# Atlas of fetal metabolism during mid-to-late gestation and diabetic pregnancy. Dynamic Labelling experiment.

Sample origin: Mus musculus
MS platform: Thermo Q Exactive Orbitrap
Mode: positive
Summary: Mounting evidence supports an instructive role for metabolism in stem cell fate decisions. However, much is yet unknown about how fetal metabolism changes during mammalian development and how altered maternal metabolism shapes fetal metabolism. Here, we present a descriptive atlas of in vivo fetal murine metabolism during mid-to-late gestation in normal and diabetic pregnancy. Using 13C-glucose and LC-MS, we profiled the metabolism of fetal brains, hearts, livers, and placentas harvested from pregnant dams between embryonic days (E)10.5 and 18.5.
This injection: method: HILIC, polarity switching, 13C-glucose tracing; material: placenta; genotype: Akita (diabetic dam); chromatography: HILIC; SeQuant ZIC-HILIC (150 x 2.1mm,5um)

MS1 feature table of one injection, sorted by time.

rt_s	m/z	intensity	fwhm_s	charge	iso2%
815	185.117	4.5e3	217	-	-
815	256.058	4.5e3	316	-	-
815	74.023	4.3e3	16	-	-
815	193.158	4.0e3	589	-	-
815	300.927	3.9e3	180	-	-
815	186.185	3.6e3	144	-	-
815	227.200	3.1e3	80	-	-
815	299.257	2.9e3	43	-	-
818	175.125	6.1e4	27	-	-
818	175.131	1.6e4	23	-	-
818	250.891	1.0e4	110	-	-
818	80.050	6.0e3	573	-	-
818	141.065	5.3e3	70	-	-
818	184.919	5.2e3	117	-	-
818	292.875	3.9e3	46	-	-
818	264.888	3.2e3	100	-	-
818	115.050	2.9e3	33	-	-
818	388.252	2.7e3	30	-	-
821	104.103	5.0e4	13	-	-
821	104.102	1.4e4	33	-	-
821	362.021	4.7e3	137	-	-
821	266.896	3.6e3	127	-	-
821	452.319	2.9e3	43	-	-
825	186.911	1.7e4	144	-	-
825	104.117	9.1e3	23	-	-
825	104.114	6.7e3	23	-	-
825	366.872	5.9e3	127	-	-
825	326.880	5.8e3	144	-	-
825	370.232	4.3e3	220	-	-
825	124.097	3.9e3	73	-	-
825	246.921	3.8e3	123	-	-
825	280.095	3.6e3	462	-	-
825	332.867	3.4e3	53	-	-
825	103.087	3.0e3	73	-	-
825	262.143	2.8e3	107	-	-
825	96.089	2.7e3	180	-	-
828	226.903	1.0e4	147	-	-
828	382.875	9.8e3	214	-	-
828	113.109	5.3e3	130	-	-
828	99.081	3.9e3	50	-	-
828	99.092	3.1e3	23	-	-
828	153.065	3.1e3	76	-	-
828	292.034	2.8e3	30	-	-
828	230.916	2.4e3	30	-	-
831	104.111	7.0e4	23	-	-
831	105.104	3.4e4	27	-	-
831	104.119	9.1e3	20	-	-
831	195.137	3.8e3	47	-	-
831	344.226	3.8e3	434	-	-
831	392.285	3.7e3	20	-	-
831	124.937	3.7e3	100	-	-
831	476.849	3.6e3	20	-	-
831	110.105	3.5e3	180	-	-
831	305.898	3.2e3	27	-	-
831	252.143	3.2e3	50	-	-
831	346.879	2.6e3	30	-	-
835	151.625	8.4e3	23	-	-
835	148.116	5.8e3	37	-	-
835	180.903	5.0e3	107	-	-
835	537.164	2.3e3	30	-	-
838	404.857	5.5e3	147	-	-
845	140.959	5.7e3	197	-	-
848	238.179	3.8e3	230	-	-
848	317.941	3.4e3	326	-	-
848	193.001	3.2e3	13	-	-
848	234.088	2.7e3	30	-	-
851	130.122	2.9e3	17	-	-
851	138.066	2.3e3	40	-	-
855	134.117	5.7e3	30	-	-
855	225.122	2.7e3	20	-	-
855	200.127	2.6e3	33	-	-
858	120.023	5.6e4	137	-	-
858	112.108	7.6e3	107	-	-
861	123.594	6.9e3	23	-	-
861	112.108	6.8e3	104	-	-
861	101.079	2.7e3	30	-	-
861	202.885	2.4e3	23	-	-
865	404.173	3.5e4	37	1	-
865	278.902	8.0e3	224	-	-
865	218.936	7.3e3	210	-	-
865	344.891	6.0e3	163	-	-
865	194.077	5.7e3	37	-	-
865	268.162	5.3e3	23	-	-
865	122.071	4.1e3	50	-	-
865	299.257	3.6e3	54	-	-
865	388.252	3.5e3	150	-	-
865	212.164	3.4e3	154	-	-
865	113.096	3.3e3	117	-	-
865	187.096	3.0e3	17	-	-
865	356.890	2.8e3	64	-	-
865	156.110	2.4e3	20	-	-
868	189.141	8.9e3	23	-	-
868	112.116	8.0e3	177	-	-
868	322.909	7.0e3	200	-	-
868	247.177	5.8e3	23	-	-
868	234.184	5.5e3	503	-	-
868	243.935	3.3e3	193	-	-
868	188.128	2.7e3	44	-	-
871	144.113	4.8e4	23	-	-
871	254.169	4.7e4	27	1	-
871	239.169	3.1e4	27	-	-
871	190.131	2.9e4	23	-	-
871	198.112	1.4e4	27	-	-
871	211.116	1.4e4	23	-	-
871	304.898	1.4e4	257	-	-
871	172.107	1.3e4	23	-	-
871	273.141	9.1e3	27	-	-
871	221.158	6.7e3	27	-	-
871	212.111	6.5e3	161	-	-
871	233.097	4.6e3	13	-	-
871	216.122	4.5e3	33	-	-
871	126.102	3.8e3	23	-	-
871	209.059	3.3e3	147	-	-
871	252.157	3.1e3	27	-	-
871	161.128	2.9e3	40	-	-
871	338.868	2.7e3	17	-	-
871	111.092	2.6e3	80	-	-
871	133.086	2.5e3	54	-	-
875	233.149	7.1e4	27	1	10
875	212.086	2.5e4	107	-	-
875	234.133	2.5e4	27	1	-
875	256.176	2.3e4	27	-	-
875	215.138	1.8e4	27	1	-
875	189.127	1.6e4	17	-	-
875	189.125	1.4e4	20	-	-
875	131.118	1.2e4	27	-	-
875	240.153	8.9e3	23	-	-
875	400.222	6.7e3	27	-	-
875	116.098	6.3e3	20	-	-
875	133.124	6.2e3	27	-	-
875	236.158	5.3e3	27	-	-
875	265.111	4.8e3	43	-	-
875	240.917	4.4e3	267	-	-
875	151.086	3.3e3	33	-	-
875	165.091	3.2e3	50	-	-
878	72.081	3.5e4	80	-	-
878	296.050	8.0e3	180	-	-
878	233.124	3.5e3	17	-	-
878	476.850	2.9e3	164	-	-
878	112.117	2.7e3	27	-	-
878	168.101	2.6e3	80	-	-
878	164.136	2.3e3	50	-	-
881	100.076	3.9e4	315	-	-
881	89.108	1.5e4	615	-	-
881	396.914	7.8e3	266	-	-
881	99.044	3.9e3	157	-	-
881	115.087	3.5e3	64	-	-
881	72.045	2.7e3	27	-	-
885	380.872	3.6e3	143	-	-
885	96.045	2.9e3	60	-	-
885	382.844	2.8e3	87	-	-
885	194.136	2.5e3	33	-	-
885	224.127	2.5e3	60	-	-
888	198.123	3.0e3	47	-	-
888	369.021	2.7e3	70	-	-
891	192.122	7.7e3	30	-	-
891	202.933	6.1e3	187	-	-
891	258.109	4.6e3	77	-	-
895	203.052	3.8e3	437	-	-
895	227.200	2.8e3	24	-	-
895	148.060	2.7e3	23	-	-
898	252.664	4.7e3	24	-	-
898	98.984	2.8e3	94	-	-
901	171.100	2.8e3	67	-	-
901	364.864	2.7e3	60	-	-
901	206.066	2.6e3	127	-	-
901	214.179	2.6e3	27	-	-
901	200.128	2.4e3	57	-	-
908	195.137	3.1e3	190	-	-
908	212.062	2.7e3	27	-	-
908	199.132	2.5e3	34	-	-
912	188.128	3.0e3	67	-	-
912	466.827	2.6e3	43	-	-
912	652.839	2.0e3	34	-	-
915	187.107	3.1e3	70	-	-
918	101.079	2.7e3	107	-	-
918	173.092	2.1e3	27	-	-
918	115.964	2.1e3	20	-	-
922	212.127	3.5e3	67	-	-
922	126.054	2.8e3	34	-	-
922	193.001	2.6e3	87	-	-
925	620.790	2.9e3	37	-	-
928	316.187	4.7e3	296	-	-
928	131.081	2.5e3	30	-	-
928	108.044	2.3e3	110	-	-
935	130.032	2.7e3	27	-	-
935	112.117	2.7e3	33	-	-
938	212.115	3.4e3	77	-	-
938	177.127	2.6e3	87	-	-
938	356.890	2.6e3	20	-	-
942	421.171	4.0e3	381	-	-
942	279.100	2.6e3	50	-	-
942	154.122	2.1e3	16	-	-
945	212.061	3.3e3	57	-	-
945	152.070	2.8e3	157	-	-
945	354.209	2.7e3	90	-	-
945	141.102	2.2e3	27	-	-
948	167.143	3.0e3	47	-	-
948	440.836	3.0e3	70	-	-
948	197.117	2.7e3	87	-	-
948	213.184	2.6e3	40	-	-
948	291.169	2.5e3	23	-	-
952	72.081	3.3e4	337	-	-
952	126.055	3.4e3	33	-	-
952	143.070	2.9e3	140	-	-
952	634.828	2.7e3	30	-	-
952	103.087	2.4e3	37	-	-
952	223.168	2.2e3	30	-	-
952	78.956	2.2e3	23	-	-
955	199.096	2.7e3	123	-	-
955	133.086	2.7e3	70	-	-
958	303.213	3.0e3	37	-	-
958	299.257	2.7e3	33	-	-
958	105.070	2.6e3	94	-	-
958	165.090	2.4e3	20	-	-
958	139.086	2.4e3	73	-	-
958	186.185	2.3e3	20	-	-
958	149.096	2.1e3	30	-	-
962	126.055	3.3e3	27	-	-
962	253.179	2.7e3	24	-	-
965	202.068	6.1e3	319	-	-
965	164.136	2.4e3	50	-	-
965	151.075	2.3e3	77	-	-
965	250.999	2.2e3	47	-	-
968	212.084	2.8e4	154	-	-
968	177.102	2.2e4	67	-	-
968	112.108	6.2e3	77	-	-
968	212.074	3.5e3	137	-	-
968	240.930	2.9e3	53	-	-
968	236.081	2.8e3	20	-	-
968	155.081	2.7e3	80	-	-
968	96.045	2.7e3	47	-	-
968	287.220	2.3e3	43	-	-
972	198.123	3.0e3	80	-	-
972	200.950	2.8e3	27	-	-
972	453.877	2.7e3	30	-	-
972	96.064	2.3e3	17	-	-
975	97.040	2.6e3	113	-	-
975	114.119	2.6e3	37	-	-
978	320.217	6.0e3	50	-	-
978	187.096	2.7e3	103	-	-
978	406.221	2.3e3	27	-	-
978	258.966	2.1e3	13	-	-
982	212.080	1.1e4	63	-	-
982	73.065	3.7e3	306	-	-
982	652.839	2.8e3	64	-	-
982	214.179	2.8e3	27	-	-
982	452.319	2.5e3	20	-	-
982	634.828	2.5e3	23	-	-
982	200.128	2.3e3	27	-	-
982	332.184	2.3e3	30	-	-
982	354.908	2.3e3	33	-	-
982	357.925	2.0e3	17	-	-
985	212.127	3.6e3	50	-	-
985	199.143	2.8e3	113	-	-
985	121.027	2.7e3	30	-	-
985	468.852	2.6e3	143	-	-
988	126.054	2.9e3	17	-	-
988	262.143	2.9e3	107	-	-
988	326.237	2.9e3	37	-	-
988	259.964	2.5e3	33	-	-
992	287.221	2.2e3	20	-	-
992	168.101	2.1e3	67	-	-
995	438.839	1.6e4	552	-	-
995	209.153	2.8e3	70	-	-
995	110.105	2.7e3	103	-	-
995	173.092	2.2e3	37	-	-
998	119.039	5.0e4	140	-	-
1002	197.117	2.6e3	53	-	-
1002	186.185	2.5e3	17	-	-
1005	151.086	2.6e3	43	-	-
1005	120.055	2.6e3	27	-	-
1008	165.091	2.7e3	70	-	-
1008	373.944	2.4e3	50	-	-
1008	145.097	2.4e3	23	-	-
1008	392.285	2.0e3	37	-	-
1012	123.055	2.6e4	70	-	-
1012	255.096	9.1e3	33	-	-
1012	126.055	3.4e3	33	-	-
1012	264.158	2.5e3	30	-	-
1012	463.145	2.3e3	30	-	-
1012	569.954	2.0e3	17	-	-
1015	262.123	3.0e3	30	-	-
1015	786.780	2.9e3	40	-	-
1015	160.901	2.7e3	27	-	-
1015	139.123	2.2e3	43	-	-
1018	112.108	5.6e3	70	-	-
1018	212.127	3.3e3	27	-	-
1018	453.878	3.2e3	27	-	-
1018	177.127	2.4e3	33	-	-
1018	294.917	2.2e3	44	-	-
1022	151.050	2.9e3	27	-	-
1022	151.075	2.4e3	40	-	-
1022	97.076	2.3e3	33	-	-
1022	170.081	2.2e3	23	-	-
1025	439.839	4.0e3	470	-	-
1025	206.066	3.0e3	60	-	-
1025	96.089	2.7e3	27	-	-
1025	154.122	2.3e3	43	-	-
1028	133.086	2.6e3	43	-	-
1032	112.116	4.5e3	119	-	-
1032	258.966	2.6e3	33	-	-
1032	96.064	2.4e3	57	-	-
1032	271.226	2.4e3	37	-	-
1035	314.178	3.0e3	243	-	-
1035	313.932	2.5e3	40	-	-
1038	102.013	5.3e4	147	-	-
1038	223.168	2.8e3	63	-	-
1038	85.065	2.3e3	40	-	-
1042	444.845	4.5e3	372	-	-
1045	112.108	4.8e3	233	-	-
1045	236.081	2.8e3	102	-	-
1045	213.111	2.7e3	40	-	-
1045	96.045	2.6e3	53	-	-
1045	299.956	2.3e3	23	-	-
1045	294.205	2.1e3	20	-	-
1048	544.804	2.9e3	70	-	-
1048	138.066	2.5e3	76	-	-
1048	198.123	2.4e3	37	-	-
1052	212.073	4.2e3	82	-	-
1052	352.936	3.2e3	116	-	-
1052	360.901	2.3e3	26	-	-
1052	223.095	2.1e3	33	-	-
1055	212.127	4.5e3	49	-	-
1055	209.059	3.6e3	365	-	-
1055	171.101	3.4e3	130	-	-
1055	240.930	3.0e3	139	-	-
1058	262.143	3.3e3	43	-	-
1058	388.252	3.2e3	138	-	-
1058	634.828	2.5e3	23	-	-
1061	332.184	3.1e3	102	-	-
1061	216.094	2.2e3	26	-	-
1065	204.122	3.3e3	53	-	-
1068	400.882	9.0e3	532	-	-
1068	542.813	4.5e3	483	-	-
1068	454.813	2.6e3	130	-	-
1071	147.076	3.0e3	145	-	-
1071	146.925	2.8e3	56	-	-
1071	155.081	2.6e3	36	-	-
1071	299.257	2.4e3	70	-	-
1071	234.064	2.2e3	26	-	-
1075	440.836	2.9e3	86	-	-
1075	209.153	2.5e3	30	-	-
1075	774.773	2.4e3	33	-	-
1078	119.039	6.6e4	73	-	-
1078	151.086	2.6e3	49	-	-
1078	103.087	2.5e3	69	-	-
1081	100.979	2.6e3	20	-	-
1081	101.079	2.6e3	53	-	-
1084	373.944	3.1e3	26	-	-
1084	255.231	2.5e3	43	-	-
1088	375.902	1.1e4	492	-	-
1088	113.096	2.5e3	26	-	-
1088	152.070	2.4e3	46	-	-
1091	113.115	4.9e4	26	-	-
1091	137.065	5.1e3	46	-	-
1091	198.123	2.4e3	30	-	-
1094	144.043	1.4e4	392	-	-
1094	138.067	3.0e3	23	-	-
1094	676.797	2.4e3	30	-	-
1097	213.184	3.3e3	23	-	-
1097	168.101	2.2e3	16	-	-
1101	133.086	3.0e3	59	-	-
1101	144.036	2.3e3	30	-	-
1101	555.813	2.3e3	23	-	-
1104	391.959	3.8e3	82	-	-
1104	83.086	3.6e3	316	-	-
1104	227.200	3.0e3	46	-	-
1104	99.081	2.9e3	209	-	-
1107	234.089	3.9e3	311	-	-
1107	153.065	3.3e3	252	-	-
1107	97.076	2.7e3	20	-	-
1111	212.076	6.8e3	118	-	-
1111	172.169	3.4e3	115	-	-
1111	634.828	2.6e3	23	-	-
1114	212.084	3.7e4	169	-	-
1114	375.936	1.7e4	483	-	-
1114	209.068	1.4e4	449	-	-
1114	275.942	7.3e3	379	-	-
1114	264.158	3.1e3	53	-	-
1117	199.000	4.6e3	386	-	-
1117	148.060	3.4e3	85	-	-
1117	96.064	3.0e3	56	-	-
1121	105.074	6.9e3	549	-	-
1121	532.831	3.3e3	43	-	-
1121	184.073	2.9e3	36	-	-
1124	392.286	2.5e3	26	-	-
1124	223.095	2.5e3	62	-	-
1124	454.813	2.5e3	26	-	-
1124	201.112	2.5e3	33	-	-
1127	221.016	1.1e4	439	-	-
1127	112.116	4.4e3	82	-	-
1127	274.931	3.7e3	291	-	-
1127	468.852	3.6e3	125	-	-
1127	176.091	3.5e3	53	-	-
1127	212.164	3.1e3	20	-	-
1127	130.122	2.9e3	56	-	-
1127	162.070	2.8e3	53	-	-
1127	275.977	2.8e3	53	-	-
1127	216.094	2.2e3	30	-	-
